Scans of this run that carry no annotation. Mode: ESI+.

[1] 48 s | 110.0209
{"peaks": {"87.000": 45,"88.027": 22,"96.010": 100,"97.029": 79,"98.946": 26,"99.012": 76,"99.054": 27,"100.032": 49,"102.038": 48,"104.851": 10,"106.141": 30,"110.024": 62}}

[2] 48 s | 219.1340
{"peaks": {"95.059": 48,"95.082": 36,"99.040": 30,"109.065": 34,"132.100": 100,"132.115": 45,"157.090": 54,"174.130": 61,"175.089": 26,"176.119": 28,"177.830": 4,"178.972": 18,"183.099": 40,"185.078": 30,"201.130": 36,"202.079": 22,"216.014": 36,"219.137": 57}}

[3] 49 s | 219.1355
{"peaks": {"78.874": 7,"123.076": 77,"132.102": 56,"139.113": 64,"155.113": 24,"167.809": 14,"169.011": 20,"173.128": 50,"175.089": 65,"176.120": 56,"176.140": 57,"180.010": 61,"180.146": 56,"185.089": 100,"193.010": 55}}

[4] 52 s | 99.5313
{"peaks": {"81.067": 100,"99.528": 79}}

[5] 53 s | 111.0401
{"peaks": {"99.011": 100,"105.011": 45,"105.081": 33}}

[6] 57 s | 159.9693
{"peaks": {"78.995": 6,"95.051": 18,"97.970": 28,"106.943": 24,"113.964": 16,"115.972": 9,"127.074": 28,"131.987": 22,"133.084": 21,"141.091": 29,"142.064": 21,"142.973": 17,"143.997": 33,"147.967": 19,"148.977": 28,"159.967": 100}}

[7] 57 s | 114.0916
{"peaks": {"96.958": 28,"114.094": 100}}

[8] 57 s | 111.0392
{"peaks": {"87.002": 85,"88.025": 79,"90.003": 100,"96.009": 74,"99.016": 78,"111.040": 91}}

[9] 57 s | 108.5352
{"peaks": {"89.510": 24,"95.011": 18,"97.514": 53,"98.513": 100}}

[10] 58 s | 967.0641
{"peaks": {"339.934": 18,"363.944": 28,"451.995": 34,"471.572": 28,"505.447": 29,"561.895": 25,"584.621": 18,"644.006": 23,"657.770": 19,"677.967": 18,"790.000": 39,"864.941": 18,"879.401": 19,"922.011": 100,"922.853": 17,"923.026": 38,"924.001": 31,"932.839": 19}}

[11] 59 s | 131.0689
{"peaks": {"98.130": 9,"99.933": 38,"111.019": 95,"113.964": 100,"114.060": 58}}

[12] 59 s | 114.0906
{"peaks": {"102.970": 22,"114.090": 100}}

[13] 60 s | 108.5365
{"peaks": {"80.976": 18,"92.952": 24,"96.009": 26,"97.513": 17,"98.512": 100,"99.375": 10,"106.520": 30}}

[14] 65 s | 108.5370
{"peaks": {"89.508": 33,"97.513": 28,"98.512": 100,"99.001": 31,"102.859": 14}}

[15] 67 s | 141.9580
{"peaks": {"83.023": 100,"100.953": 86,"107.083": 69,"118.961": 73,"125.114": 80,"125.136": 26}}

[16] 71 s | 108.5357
{"peaks": {"87.002": 100,"96.007": 78,"99.011": 76,"103.101": 8}}

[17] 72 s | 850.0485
{"peaks": {"222.950": 43,"319.959": 37,"344.941": 33,"363.171": 31,"378.943": 32,"429.185": 34,"514.804": 37,"532.917": 33,"574.776": 37,"580.974": 32,"646.106": 36,"675.989": 40,"676.977": 31,"720.919": 36,"790.903": 33,"807.999": 100,"809.001": 37,"850.054": 64}}

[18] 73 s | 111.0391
{"peaks": {"79.024": 34,"85.060": 35,"87.002": 32,"88.025": 33,"96.011": 29,"97.031": 25,"99.012": 100}}

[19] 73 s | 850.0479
{"peaks": {"164.955": 36,"191.871": 41,"247.932": 36,"248.004": 44,"249.063": 37,"267.911": 33,"374.918": 35,"436.825": 39,"474.971": 32,"565.997": 32,"573.161": 32,"651.869": 45,"669.919": 32,"714.804": 50,"767.371": 34,"808.002": 100,"810.006": 45,"850.059": 50}}

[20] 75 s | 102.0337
{"peaks": {"79.020": 83,"82.033": 45,"88.025": 100,"97.027": 66,"100.030": 91}}

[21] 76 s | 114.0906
{"peaks": {"113.060": 42,"113.748": 55,"114.092": 100}}

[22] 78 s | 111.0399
{"peaks": {"87.002": 28,"88.023": 91,"97.029": 91,"99.016": 100,"99.062": 27,"108.019": 66,"111.040": 80}}

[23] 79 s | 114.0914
{"peaks": {"113.986": 17,"114.022": 17,"114.052": 20,"114.091": 100}}

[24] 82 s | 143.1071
{"peaks": {"83.046": 69,"107.085": 45,"118.958": 46,"125.096": 100,"126.094": 46}}

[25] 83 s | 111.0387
{"peaks": {"87.007": 67,"92.949": 74,"99.010": 100}}

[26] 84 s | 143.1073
{"peaks": {"88.932": 31,"97.007": 40,"125.094": 100,"125.987": 31,"143.108": 58}}

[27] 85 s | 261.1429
{"peaks": {"80.953": 76,"103.924": 9,"115.094": 68,"130.054": 76,"132.103": 100,"143.108": 78,"166.126": 62,"182.086": 75,"198.120": 60,"209.116": 72,"223.901": 53,"225.149": 90,"226.134": 85,"244.116": 49,"245.070": 59}}

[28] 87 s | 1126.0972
{"peaks": {"188.068": 75,"205.065": 30,"205.100": 75,"206.103": 80,"336.159": 30,"469.132": 32,"473.919": 49,"641.048": 30,"651.666": 37,"654.054": 28,"690.972": 31,"735.542": 44,"807.114": 30,"845.004": 28,"922.021": 100,"943.989": 31,"1070.949": 30,"1113.407": 38}}

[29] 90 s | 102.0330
{"peaks": {"79.017": 45,"84.958": 42,"88.019": 100}}

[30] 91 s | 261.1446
{"peaks": {"82.031": 37,"102.054": 34,"123.081": 40,"132.105": 82,"134.102": 23,"151.111": 26,"163.078": 25,"172.064": 29,"181.049": 31,"182.099": 49,"183.128": 43,"187.975": 23,"198.103": 38,"207.137": 29,"213.099": 46,"227.143": 25,"244.007": 39,"261.141": 100}}

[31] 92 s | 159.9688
{"peaks": {"97.970": 45,"98.971": 39,"104.961": 38,"113.962": 48,"130.985": 20,"141.958": 29,"143.097": 47,"144.086": 41,"159.967": 100}}

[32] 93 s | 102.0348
{"peaks": {"79.017": 100,"84.958": 57,"85.024": 51,"88.020": 69,"90.945": 65,"97.027": 86}}

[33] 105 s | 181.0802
{"peaks": {"96.972": 38,"97.989": 29,"100.931": 41,"113.967": 36,"117.933": 39,"118.941": 33,"123.079": 44,"130.966": 45,"139.038": 35,"139.959": 29,"139.980": 30,"140.043": 36,"141.962": 100,"155.073": 40,"159.972": 85,"163.017": 50,"163.944": 32,"177.982": 45}}

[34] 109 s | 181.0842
{"peaks": {"97.970": 30,"111.966": 22,"112.957": 28,"113.964": 27,"123.045": 28,"123.079": 21,"125.061": 35,"139.970": 24,"141.957": 100,"142.067": 7,"147.081": 29,"159.970": 24,"165.054": 31,"165.085": 25,"169.006": 32,"171.040": 3,"181.081": 65}}

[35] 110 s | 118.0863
{"peaks": {"99.946": 26,"118.086": 100}}

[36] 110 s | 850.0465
{"peaks": {"230.939": 36,"299.932": 53,"471.943": 44,"497.150": 41,"538.991": 27,"554.002": 59,"557.024": 30,"565.000": 35,"583.944": 36,"655.966": 30,"669.631": 42,"675.986": 63,"692.860": 39,"695.982": 56,"714.862": 36,"724.034": 30,"802.602": 34,"807.983": 100}}

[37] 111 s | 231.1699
{"peaks": {"97.062": 30,"112.086": 36,"132.106": 20,"167.961": 17,"169.979": 6,"170.129": 21,"207.954": 19,"209.085": 8,"212.175": 31,"212.989": 28,"213.088": 28,"231.172": 100}}

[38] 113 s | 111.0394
{"peaks": {"74.981": 47,"77.999": 34,"79.015": 43,"87.004": 41,"88.023": 44,"99.013": 100,"111.042": 47}}

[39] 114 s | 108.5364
{"peaks": {"78.371": 31,"89.508": 27,"98.511": 100,"100.247": 29,"104.480": 10}}

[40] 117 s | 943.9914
{"peaks": {"304.087": 9,"357.947": 12,"375.919": 9,"405.006": 10,"434.037": 8,"449.033": 10,"452.215": 11,"517.980": 8,"606.902": 8,"608.774": 10,"637.961": 10,"664.989": 9,"695.982": 9,"717.858": 12,"755.025": 9,"806.877": 9,"842.965": 9,"943.992": 100}}

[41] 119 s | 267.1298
{"peaks": {"109.937": 23,"120.078": 28,"157.110": 25,"207.902": 24,"250.943": 25,"265.285": 20,"267.133": 100}}

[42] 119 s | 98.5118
{"peaks": {"88.025": 100,"89.900": 11}}

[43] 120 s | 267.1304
{"peaks": {"99.042": 83,"114.096": 100,"125.069": 45,"155.142": 70,"176.074": 66,"179.957": 69,"185.116": 81,"219.105": 9,"224.130": 69,"246.057": 59,"251.166": 66,"252.144": 58,"265.197": 42}}

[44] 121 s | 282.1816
{"peaks": {"114.849": 28,"116.968": 36,"123.043": 25,"133.100": 37,"150.098": 31,"161.008": 25,"171.090": 31,"182.078": 28,"205.097": 25,"223.104": 30,"234.926": 23,"240.091": 21,"247.056": 24,"253.149": 31,"265.159": 43,"265.294": 22,"267.186": 24,"282.184": 100}}

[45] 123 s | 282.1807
{"peaks": {"109.100": 46,"183.058": 34,"206.997": 40,"219.988": 7,"222.167": 60,"227.128": 40,"231.136": 39,"253.161": 48,"254.162": 52,"257.077": 5,"260.094": 37,"263.229": 21,"265.150": 38,"266.134": 41,"266.163": 34,"267.137": 34,"282.181": 100}}

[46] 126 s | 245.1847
{"peaks": {"86.096": 100,"86.112": 71,"87.102": 46,"120.087": 38,"121.043": 62,"125.034": 59,"132.033": 66,"137.102": 48,"151.960": 39,"157.115": 51,"169.122": 42,"185.049": 38,"187.093": 53,"209.154": 50,"217.000": 47,"227.086": 38,"230.073": 38,"236.070": 48}}

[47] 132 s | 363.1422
{"peaks": {"86.101": 36,"125.098": 31,"129.110": 35,"154.060": 27,"165.054": 39,"167.070": 71,"168.074": 31,"171.009": 26,"181.049": 73,"185.082": 100,"186.083": 31,"191.065": 34,"211.073": 30,"215.034": 29,"221.069": 33,"251.033": 43,"253.848": 26,"335.074": 45}}

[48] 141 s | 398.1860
{"peaks": {"107.046": 21,"127.116": 21,"131.084": 22,"156.075": 24,"161.056": 23,"167.071": 100,"168.074": 24,"210.086": 24,"275.090": 30,"301.161": 23,"319.161": 21,"334.135": 20,"345.135": 31,"352.181": 33,"357.056": 21,"361.113": 20,"361.196": 22,"363.142": 33}}

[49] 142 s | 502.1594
{"peaks": {"110.039": 32,"110.072": 23,"117.088": 22,"136.084": 25,"140.067": 25,"178.053": 21,"185.095": 24,"205.120": 30,"221.095": 27,"226.161": 21,"238.050": 24,"245.191": 29,"246.167": 33,"305.187": 24,"462.054": 22,"492.089": 23,"495.207": 22,"502.160": 100}}

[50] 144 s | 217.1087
{"peaks": {"76.043": 100,"99.082": 97,"115.084": 68,"120.080": 81,"127.080": 73,"135.084": 82,"139.073": 78,"140.079": 57,"141.090": 69,"171.079": 77,"181.095": 49,"183.101": 59,"183.174": 74,"184.106": 73,"188.131": 66,"195.988": 72,"199.100": 76,"204.079": 82}}

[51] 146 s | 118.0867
{"peaks": {"98.953": 23,"118.087": 100}}

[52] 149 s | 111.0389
{"peaks": {"87.004": 34,"88.024": 100,"91.023": 15,"97.031": 52,"100.008": 40,"100.032": 46,"108.016": 59}}

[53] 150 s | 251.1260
{"peaks": {"75.996": 33,"86.009": 34,"98.977": 37,"101.061": 20,"120.080": 43,"129.103": 47,"138.095": 20,"139.050": 46,"147.040": 25,"147.084": 44,"155.109": 40,"157.983": 33,"194.976": 38,"207.203": 33,"209.982": 39,"215.135": 40,"235.103": 31,"251.125": 100}}

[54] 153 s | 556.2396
{"peaks": {"116.037": 35,"159.115": 35,"180.077": 39,"180.117": 34,"186.119": 37,"193.085": 35,"194.086": 36,"244.088": 35,"253.877": 34,"307.117": 39,"328.120": 34,"329.138": 48,"347.149": 100,"348.151": 41,"369.224": 36,"375.141": 53,"550.601": 33,"550.951": 33}}

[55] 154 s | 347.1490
{"peaks": {"83.085": 44,"152.063": 44,"167.032": 49,"175.076": 100,"177.096": 63,"211.073": 93,"219.075": 49,"235.130": 48,"276.325": 82,"293.118": 82,"293.171": 46,"296.844": 60,"299.704": 47,"300.203": 54,"311.126": 94,"318.196": 43,"327.105": 48,"347.149": 67}}

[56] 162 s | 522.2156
{"peaks": {"88.038": 63,"101.063": 53,"129.105": 66,"142.069": 50,"166.083": 50,"189.105": 57,"191.112": 57,"211.096": 82,"212.101": 73,"213.093": 51,"247.166": 57,"261.108": 65,"263.070": 55,"271.117": 100,"293.146": 63,"295.116": 52,"365.174": 59,"507.993": 59}}

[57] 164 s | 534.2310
{"peaks": {"137.059": 98,"163.073": 26,"181.053": 28,"184.057": 28,"193.095": 32,"194.094": 27,"222.164": 27,"232.125": 26,"255.056": 29,"271.099": 100,"272.094": 47,"297.128": 38,"304.125": 31,"387.137": 30,"389.142": 34,"433.172": 30,"481.190": 51,"494.503": 34}}

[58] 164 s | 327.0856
{"peaks": {"125.098": 40,"135.043": 35,"156.077": 41,"175.039": 100,"176.039": 62,"177.054": 41,"179.115": 53,"183.139": 37,"193.090": 34,"205.050": 61,"218.114": 34,"254.042": 42,"255.114": 40,"258.251": 37,"283.101": 45,"293.149": 35,"310.064": 33,"311.203": 33}}

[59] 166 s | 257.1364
{"peaks": {"102.092": 19,"111.082": 14,"128.064": 13,"165.092": 13,"176.148": 11,"187.128": 11,"194.091": 10,"209.119": 10,"221.157": 16,"223.134": 12,"236.287": 15,"239.026": 15,"239.148": 22,"239.242": 14,"240.177": 12,"241.072": 11,"241.173": 13,"257.136": 100}}

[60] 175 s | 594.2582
{"peaks": {"113.069": 25,"165.053": 44,"167.068": 47,"167.117": 28,"183.070": 26,"197.080": 100,"198.083": 25,"233.081": 40,"235.100": 27,"291.087": 25,"293.044": 33,"328.127": 26,"357.131": 29,"379.009": 25,"417.151": 34,"435.164": 40,"571.079": 25,"591.694": 26}}

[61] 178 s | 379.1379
{"peaks": {"87.104": 23,"119.050": 24,"125.103": 26,"133.038": 26,"158.058": 29,"163.040": 24,"179.068": 32,"181.048": 100,"181.089": 34,"181.127": 24,"193.165": 26,"197.083": 26,"207.066": 91,"233.086": 24,"301.095": 25,"333.136": 38,"334.135": 34,"363.319": 24}}

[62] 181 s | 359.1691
{"peaks": {"101.067": 30,"123.076": 27,"125.096": 26,"163.078": 49,"171.100": 27,"181.049": 47,"193.087": 30,"215.226": 29,"235.075": 26,"242.141": 26,"263.084": 25,"278.159": 27,"312.140": 29,"326.142": 39,"339.180": 28,"343.176": 29,"357.202": 39,"359.166": 100}}

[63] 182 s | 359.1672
{"peaks": {"115.086": 45,"119.084": 42,"131.048": 40,"140.048": 45,"151.106": 43,"165.090": 43,"181.057": 43,"197.113": 40,"199.086": 45,"213.105": 41,"219.101": 45,"235.127": 53,"253.101": 47,"267.117": 46,"270.160": 45,"357.090": 42,"357.164": 100,"359.171": 73}}

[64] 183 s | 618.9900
{"peaks": {"129.102": 35,"137.062": 30,"164.118": 34,"269.051": 39,"285.165": 38,"295.191": 33,"302.128": 32,"311.203": 35,"385.269": 31,"409.197": 31,"480.214": 31,"480.249": 37,"504.268": 31,"554.226": 33,"556.226": 32,"605.355": 31,"616.973": 40,"618.987": 100}}

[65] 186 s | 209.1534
{"peaks": {"99.044": 45,"99.080": 45,"107.081": 40,"109.107": 54,"119.087": 59,"133.098": 39,"135.080": 100,"135.144": 45,"137.099": 61,"149.058": 41,"149.135": 44,"173.129": 52,"177.078": 65,"181.079": 37,"189.981": 45,"191.068": 50,"192.100": 54,"193.096": 37}}

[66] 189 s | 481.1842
{"peaks": {"132.095": 25,"137.060": 100,"138.064": 31,"141.062": 27,"151.037": 23,"175.044": 28,"175.120": 24,"181.079": 37,"197.108": 23,"209.086": 24,"212.140": 27,"265.085": 25,"271.093": 34,"285.109": 39,"297.124": 47,"303.127": 27,"380.229": 24,"451.129": 26}}

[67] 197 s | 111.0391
{"peaks": {"87.000": 66,"96.009": 73,"97.031": 91,"99.013": 100,"109.036": 64,"109.133": 45}}

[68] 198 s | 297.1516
{"peaks": {"92.061": 33,"95.082": 37,"105.073": 38,"107.084": 33,"107.116": 37,"125.100": 37,"133.062": 61,"135.079": 35,"161.096": 34,"177.092": 44,"182.068": 41,"184.092": 34,"205.125": 33,"211.096": 33,"222.155": 36,"237.109": 37,"279.134": 100,"287.149": 38}}

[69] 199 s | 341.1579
{"peaks": {"76.038": 30,"141.057": 30,"151.074": 25,"163.078": 26,"171.118": 22,"179.107": 27,"198.133": 24,"207.180": 25,"222.015": 25,"224.025": 31,"241.068": 25,"247.122": 23,"248.094": 32,"267.088": 27,"284.303": 27,"317.066": 44,"320.096": 23,"341.157": 100}}

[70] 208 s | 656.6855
{"peaks": {"191.035": 67,"199.075": 62,"229.151": 58,"263.133": 69,"283.154": 67,"297.166": 81,"338.938": 61,"355.075": 61,"355.197": 59,"384.248": 70,"384.291": 62,"423.241": 61,"482.946": 66,"568.062": 71,"619.845": 66,"652.859": 71,"654.255": 100,"656.676": 73}}

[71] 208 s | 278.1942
{"peaks": {"91.055": 58,"97.064": 47,"121.100": 66,"123.120": 51,"139.113": 54,"149.099": 49,"162.009": 50,"187.128": 47,"197.030": 59,"201.046": 49,"201.088": 58,"203.131": 54,"241.141": 62,"241.161": 75,"255.028": 51,"259.158": 100,"260.999": 53,"270.098": 57}}

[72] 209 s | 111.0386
{"peaks": {"87.004": 79,"88.023": 95,"90.007": 68,"97.029": 83,"97.991": 95,"99.015": 86,"105.011": 100}}

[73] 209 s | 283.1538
{"peaks": {"99.044": 64,"109.071": 62,"136.077": 42,"145.089": 41,"169.086": 43,"196.010": 65,"203.066": 43,"208.106": 56,"211.076": 48,"215.200": 43,"219.128": 47,"223.098": 50,"227.128": 49,"234.107": 42,"265.178": 42,"268.124": 48,"272.121": 48,"283.150": 100}}

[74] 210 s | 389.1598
{"peaks": {"123.039": 78,"132.100": 100,"152.043": 78,"167.068": 99,"179.069": 73,"181.057": 76,"183.050": 78,"189.108": 81,"190.129": 76,"191.106": 89,"219.172": 82,"231.124": 86,"253.120": 74,"293.187": 72,"341.149": 81,"353.197": 85,"357.191": 84,"369.128": 97}}

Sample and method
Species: Homo sapiens
Acquired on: maXis
Study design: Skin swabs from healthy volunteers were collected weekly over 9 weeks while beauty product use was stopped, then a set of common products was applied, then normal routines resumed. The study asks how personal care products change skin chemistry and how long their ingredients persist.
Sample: material: skin swab, Face; treatment: personal products resumed; method: C18 positive ESI, maXis Q-TOF; clinical group: healthy; time: week 8
Title: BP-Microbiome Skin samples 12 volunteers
